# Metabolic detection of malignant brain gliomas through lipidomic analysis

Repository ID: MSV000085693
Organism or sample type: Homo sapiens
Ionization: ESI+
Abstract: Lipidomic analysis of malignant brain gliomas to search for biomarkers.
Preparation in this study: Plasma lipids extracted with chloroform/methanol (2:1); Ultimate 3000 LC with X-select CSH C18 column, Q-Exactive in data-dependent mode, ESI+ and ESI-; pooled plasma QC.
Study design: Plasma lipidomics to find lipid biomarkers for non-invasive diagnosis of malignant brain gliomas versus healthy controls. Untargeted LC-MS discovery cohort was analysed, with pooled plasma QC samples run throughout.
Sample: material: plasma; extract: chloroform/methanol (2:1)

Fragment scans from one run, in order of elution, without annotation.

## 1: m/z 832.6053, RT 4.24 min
strong (>30%): 184.0733
medium (5-30%): 86.0970 124.9999 185.0767
weak (<5%): 60.0816

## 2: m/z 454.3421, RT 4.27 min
strong (>30%): 376.3183 418.3654 454.3422
medium (5-30%): 377.3218 413.2657 419.3683
weak (<5%): 59.0611 69.0706 83.0862 184.0731

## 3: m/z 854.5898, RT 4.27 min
strong (>30%): 184.0733
medium (5-30%): 86.0970 125.0000 854.5884
weak (<5%): 60.0816 104.1074 185.0768 670.5096 671.5194 796.5445

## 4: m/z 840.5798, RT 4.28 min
strong (>30%): 184.0733
medium (5-30%): 86.0970 125.0000
weak (<5%): 60.0816 104.1074 185.0769

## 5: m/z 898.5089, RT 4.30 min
strong (>30%): 86.0970 184.0733
medium (5-30%): 125.0000 146.9819 643.4908 840.5670
weak (<5%): 104.1080 185.0773 644.4960 839.4353

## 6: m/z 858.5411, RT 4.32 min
strong (>30%): 184.0733
medium (5-30%): 86.0970 124.9999 858.5392
weak (<5%): 60.0816 185.0769

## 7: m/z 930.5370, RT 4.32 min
strong (>30%): 184.0733
medium (5-30%): 86.0970 125.0000 185.0771 930.5413
weak (<5%): 104.1071

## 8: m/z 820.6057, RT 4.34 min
strong (>30%): 184.0733
medium (5-30%): 86.0970 125.0000 820.6075
weak (<5%): 60.0815 185.0770

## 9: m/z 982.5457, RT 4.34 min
strong (>30%): 184.0733
medium (5-30%): 86.0970 125.0000 982.5481
weak (<5%): 71.0736 185.0774 198.0897

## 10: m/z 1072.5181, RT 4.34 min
strong (>30%): 184.0734
medium (5-30%): 86.0971 125.0000 185.0767 198.0892 1036.5486 1072.5217
weak (<5%): 98.9847 1004.5190 1037.5392

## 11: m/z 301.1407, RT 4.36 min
strong (>30%): 301.1413
weak (<5%): 67.0696 72.9331 102.0918 106.0657 123.1167

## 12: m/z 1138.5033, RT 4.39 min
strong (>30%): 184.0734
medium (5-30%): 86.0971 125.0000 198.0893 1102.5280 1138.5083
weak (<5%): 98.9847 104.1077 185.0769 1103.5229
